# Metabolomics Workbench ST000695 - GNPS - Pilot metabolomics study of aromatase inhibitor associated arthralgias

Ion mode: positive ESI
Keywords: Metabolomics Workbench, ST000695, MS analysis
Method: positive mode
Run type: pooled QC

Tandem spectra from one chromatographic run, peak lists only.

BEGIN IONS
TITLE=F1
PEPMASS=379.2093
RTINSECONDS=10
149.0139 30
154.9238 5
172.9327 11
214.9411 100
232.9507 15
251.1853 9
256.9464 21
258.9402 15
274.9557 7
326.2123 27
344.2236 6
362.2338 28
END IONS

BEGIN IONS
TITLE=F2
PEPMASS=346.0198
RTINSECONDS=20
70.0627 4
72.0782 7
99.0870 10
113.1003 6
115.1161 28
124.9589 6
126.9745 5
140.9899 7
141.0932 9
142.9687 5
143.0050 6
154.0203 7
157.0875 5
167.9980 7
170.0137 4
170.9978 8
172.9768 13
179.9983 6
186.0439 5
194.0130 13
196.0281 17
198.0065 8
212.0217 7
214.0374 28
240.0149 12
241.9947 18
256.0096 12
258.0252 15
284.0034 53
285.9813 14
299.9957 7
302.0119 100
327.9898 12
END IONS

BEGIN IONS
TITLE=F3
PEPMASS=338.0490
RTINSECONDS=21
71.0389 19
88.0650 15
141.0632 9
144.1031 4
177.0441 79
179.0409 100
196.0762 7
232.0409 14
285.0457 12
293.0959 6
END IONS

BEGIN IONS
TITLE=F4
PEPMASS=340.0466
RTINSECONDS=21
71.0400 14
73.0358 5
88.0656 12
90.0629 7
177.0451 34
179.0402 100
181.0363 37
232.0410 8
259.1699 4
285.0455 5
287.0445 16
323.1902 10
END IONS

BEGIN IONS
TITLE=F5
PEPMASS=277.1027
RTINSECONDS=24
112.8963 100
136.9400 7
277.1044 98
END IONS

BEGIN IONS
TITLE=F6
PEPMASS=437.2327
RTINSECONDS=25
112.8956 27
114.8927 34
136.9449 41
138.9380 11
140.9390 8
166.9480 33
166.9645 13
234.9122 7
238.9030 5
256.8934 21
256.9987 42
294.9073 6
337.1166 12
338.8446 24
339.0025 100
339.1000 15
339.1305 30
354.8865 37
354.9783 95
355.0636 47
355.0807 18
355.1232 18
377.0559 38
377.0803 6
END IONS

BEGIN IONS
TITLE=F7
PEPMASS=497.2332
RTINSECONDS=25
136.9404 84
218.9429 58
234.9170 38
300.9465 24
316.9202 86
332.8945 15
398.9211 21
414.8913 4
497.2354 100
END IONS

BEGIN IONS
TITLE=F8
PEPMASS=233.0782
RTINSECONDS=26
136.9425 3
150.9788 18
172.9020 1
233.0787 100
END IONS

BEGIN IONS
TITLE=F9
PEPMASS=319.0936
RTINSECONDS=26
94.9306 5
136.9396 49
138.9384 100
218.9427 20
220.9414 40
236.9142 21
319.0930 48
END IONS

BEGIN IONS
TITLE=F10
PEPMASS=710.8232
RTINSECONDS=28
136.9415 15
138.9397 11
176.8763 14
218.9428 10
220.9502 11
234.9167 29
236.9133 23
316.9184 13
318.9133 11
332.8953 12
334.8965 22
356.8549 9
414.8953 14
416.8885 8
416.9024 20
454.8254 24
512.8751 21
514.8577 20
514.8811 26
530.8304 8
546.9365 16
552.7931 12
552.8257 10
612.8459 100
650.7801 34
666.8782 4
END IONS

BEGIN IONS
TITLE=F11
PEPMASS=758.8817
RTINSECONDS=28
136.9410 14
218.9416 39
234.9175 21
284.9703 7
300.9458 48
316.9191 72
332.8896 8
382.9508 8
398.9218 32
464.9449 15
480.9295 100
480.9659 6
496.9043 41
496.9263 9
562.7786 29
562.9252 51
562.9846 10
578.9010 77
594.8679 23
660.8818 7
660.9036 40
660.9497 9
758.8918 89
END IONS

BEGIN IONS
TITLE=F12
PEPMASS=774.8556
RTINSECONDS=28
136.9404 17
218.9439 14
218.9545 4
234.9201 19
300.9509 31
314.8350 10
316.9177 87
332.8942 26
398.9197 32
414.8861 21
414.9040 20
436.9296 4
480.9394 35
496.9037 94
512.8745 15
578.8947 46
578.9178 7
594.8766 79
610.8560 17
676.8691 45
757.2669 5
774.8557 100
END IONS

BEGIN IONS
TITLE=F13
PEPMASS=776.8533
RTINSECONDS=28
136.9403 36
138.9379 3
160.9003 3
176.8731 25
218.9430 19
234.9123 3
234.9253 3
236.9055 13
300.9486 6
302.9492 4
316.9158 15
318.9175 48
332.9043 4
340.8794 20
384.8981 6
398.9176 6
414.9045 13
416.8980 56
438.8462 9
482.9085 42
496.9059 24
498.8946 14
514.8799 5
520.8584 10
578.8876 5
580.9133 41
596.8818 31
618.8139 31
618.8373 16
716.7994 26
716.8421 17
776.8484 100
END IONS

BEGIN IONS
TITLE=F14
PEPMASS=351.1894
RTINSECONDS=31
59.0653 5
240.1517 6
252.9209 9
269.0723 2
291.0365 6
291.1232 6
333.1562 3
351.1911 100
END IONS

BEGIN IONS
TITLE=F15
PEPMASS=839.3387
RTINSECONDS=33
425.1359 37
453.1673 100
839.3400 12
END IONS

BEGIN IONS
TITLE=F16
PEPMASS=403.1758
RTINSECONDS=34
91.0544 4
105.0325 4
105.0716 9
119.0495 100
121.0604 5
129.0185 10
129.0533 5
147.0636 12
160.9030 6
185.0813 24
191.1471 6
223.0984 10
245.0950 17
265.1121 43
283.1192 88
341.1577 8
343.0546 11
343.0725 4
373.0920 25
385.1574 17
385.1729 29
385.1996 13
END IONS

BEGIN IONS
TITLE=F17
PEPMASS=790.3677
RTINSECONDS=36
105.0702 7
121.0638 5
267.1290 5
387.1811 100
404.2069 56
415.2135 12
432.2475 6
453.1726 5
454.1635 9
790.3790 31
END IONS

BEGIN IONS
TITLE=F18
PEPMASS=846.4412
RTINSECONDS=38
119.0856 13
135.0804 5
281.1378 11
415.2085 100
432.2350 41
846.4354 14
END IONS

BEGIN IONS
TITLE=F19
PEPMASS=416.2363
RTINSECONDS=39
119.0858 100
120.0891 56
135.0801 6
END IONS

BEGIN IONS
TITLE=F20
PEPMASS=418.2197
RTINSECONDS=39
91.0549 3
93.0731 4
105.0659 3
105.0751 4
107.0840 3
119.0846 70
120.0887 47
121.0637 8
121.0927 23
133.0619 5
135.0785 7
267.1269 4
282.1480 4
383.2492 3
401.1919 28
418.2164 100
END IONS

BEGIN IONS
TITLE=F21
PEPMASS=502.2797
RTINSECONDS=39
88.0766 22
88.1128 1
107.0903 1
119.0850 10
135.0789 3
147.0656 1
279.2231 1
281.1343 2
291.2271 1
415.2080 15
415.2265 8
431.3469 2
485.3387 2
502.2785 100
END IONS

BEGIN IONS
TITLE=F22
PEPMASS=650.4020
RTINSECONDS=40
119.0844 4
219.1738 71
415.2121 30
432.2358 11
650.4039 100
END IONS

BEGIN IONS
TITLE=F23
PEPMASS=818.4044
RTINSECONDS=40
119.0855 9
281.1381 6
387.1822 17
404.2069 8
415.2110 100
432.2375 48
818.4152 18
END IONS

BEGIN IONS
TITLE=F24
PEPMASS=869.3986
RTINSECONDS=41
453.1667 40
454.1702 60
455.1682 100
END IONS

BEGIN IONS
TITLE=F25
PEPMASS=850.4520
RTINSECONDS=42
119.0855 18
120.0885 10
135.0809 5
281.1375 5
282.1424 5
415.2111 34
416.2144 69
417.2172 100
418.2191 69
419.2218 26
432.2379 17
433.2406 33
434.2419 50
435.2462 37
436.2500 16
850.4486 61
END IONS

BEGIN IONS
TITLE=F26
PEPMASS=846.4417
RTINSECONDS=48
119.0863 10
281.1384 8
415.2095 100
432.2368 29
846.4394 10
END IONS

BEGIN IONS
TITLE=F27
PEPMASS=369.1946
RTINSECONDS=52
83.0503 12
175.0144 7
257.0563 12
313.1205 100
352.2808 4
END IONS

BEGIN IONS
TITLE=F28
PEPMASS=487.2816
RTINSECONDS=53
59.0629 16
119.0857 2
174.1325 1
195.0407 1
281.2596 1
301.2038 1
367.1996 1
392.3654 1
415.2019 1
416.3515 1
416.3616 1
427.0098 1
434.3506 2
451.3572 4
452.3247 1
452.3652 3
469.3198 2
470.2294 1
470.3911 1
485.2915 1
487.2780 100
END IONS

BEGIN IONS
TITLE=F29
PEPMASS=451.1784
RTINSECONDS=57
119.0852 14
120.0892 5
147.0206 7
165.0325 9
175.0147 31
181.0255 4
195.0335 6
231.0814 9
275.0683 11
321.0312 12
331.1306 71
339.0366 11
350.0998 6
369.1839 5
377.0908 43
387.1943 32
391.1680 7
395.1002 100
406.1528 5
406.1771 4
433.1523 43
434.1783 37
434.2039 7
END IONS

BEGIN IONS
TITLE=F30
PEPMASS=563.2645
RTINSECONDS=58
59.0631 13
113.0951 1
116.9680 2
134.9780 1
195.0361 12
503.1274 2
503.3064 4
521.3111 1
521.3344 3
527.3022 1
528.3463 1
546.3802 1
563.2675 100
END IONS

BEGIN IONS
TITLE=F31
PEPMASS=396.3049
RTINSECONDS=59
55.0630 3
71.0904 3
85.0312 8
101.0632 6
113.1366 3
144.1006 3
149.0253 37
195.1248 3
213.1175 2
249.0823 4
261.1463 6
277.0850 4
343.2687 9
355.1693 4
361.2707 9
379.2101 21
379.2389 4
379.3021 9
396.3105 100
END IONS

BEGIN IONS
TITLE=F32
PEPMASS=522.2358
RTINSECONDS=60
260.9938 6
337.0242 11
393.0864 39
449.1488 100
505.2159 10
522.2388 14
END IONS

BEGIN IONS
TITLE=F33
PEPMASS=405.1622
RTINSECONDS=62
105.0718 2
133.0644 10
134.0627 2
135.0679 2
157.1021 3
175.0168 6
187.1107 7
254.1292 2
293.0300 15
337.1668 5
337.1886 6
343.2316 2
345.1417 2
349.0976 38
387.2420 5
387.2920 2
388.1755 4
388.1910 2
388.2052 2
405.1624 100
END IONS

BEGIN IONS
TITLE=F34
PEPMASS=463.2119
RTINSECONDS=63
59.0630 21
120.0892 4
195.0384 5
209.1172 2
227.0180 1
326.0450 1
419.3549 2
421.1749 3
427.3170 2
445.3359 6
446.1099 2
446.2111 1
463.2124 100
END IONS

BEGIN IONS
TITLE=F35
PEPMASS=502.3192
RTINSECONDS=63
88.0759 1
111.0441 1
119.0850 23
129.0549 2
133.0651 3
133.1032 3
135.0786 4
151.1118 1
161.1314 10
169.1228 2
173.0988 1
177.0888 1
177.1304 3
181.1018 3
187.1369 2
205.1411 2
261.1113 12
263.1248 13
263.2381 2
279.2343 2
281.1388 1
281.2494 4
305.1778 2
319.1641 1
323.1881 2
397.2024 2
431.3499 1
439.2470 15
449.3717 3
457.2587 22
467.3744 2
484.3016 2
485.2513 1
485.3026 3
485.3902 6
502.3140 100
END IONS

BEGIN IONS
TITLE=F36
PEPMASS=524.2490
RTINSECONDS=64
331.1279 12
339.0387 4
377.0908 8
387.1946 6
395.1034 37
433.1558 5
451.1633 100
507.2265 11
END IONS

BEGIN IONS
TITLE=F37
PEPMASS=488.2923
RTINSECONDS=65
59.0635 32
74.0983 13
119.0872 87
133.0696 18
135.0796 22
147.1166 8
157.1007 14
159.1159 31
187.1095 86
187.1320 16
275.1582 13
281.1468 26
281.2444 6
300.0331 20
309.1748 27
337.1680 23
337.2690 28
368.2038 22
391.3412 38
399.3527 15
411.1916 31
415.2132 68
425.2245 32
425.2459 34
428.2490 32
435.3526 49
443.2285 24
443.2582 24
453.2275 33
453.2621 8
453.3365 33
453.3883 25
471.2727 75
471.2964 8
471.3355 25
471.3680 100
END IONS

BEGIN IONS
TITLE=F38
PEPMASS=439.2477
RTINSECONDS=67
119.0851 96
133.0628 20
163.1503 7
195.0379 15
214.9554 15
239.1565 6
240.1642 4
245.2630 4
256.9792 4
261.1140 38
261.1521 8
305.1729 4
319.1609 5
338.2077 7
353.2385 5
379.1960 7
385.3275 12
386.3058 8
386.3225 13
403.3113 5
421.3314 5
421.3438 24
422.3585 10
439.2437 100
END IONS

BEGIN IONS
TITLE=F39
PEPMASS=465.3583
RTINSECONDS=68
93.0726 5
119.0840 7
133.0641 35
159.1124 18
159.1241 11
183.1142 9
187.1116 16
195.0377 27
337.1670 9
337.1834 11
349.0956 9
387.3092 13
387.3301 10
392.0692 27
401.3382 7
405.1693 85
405.1955 7
411.3316 24
412.3354 39
429.3373 98
447.3237 11
447.3562 53
448.3153 11
465.3563 100
END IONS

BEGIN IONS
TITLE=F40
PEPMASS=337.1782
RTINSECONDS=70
59.0631 100
119.0894 8
133.0650 23
159.1205 20
187.1105 11
279.0966 18
337.1769 9
END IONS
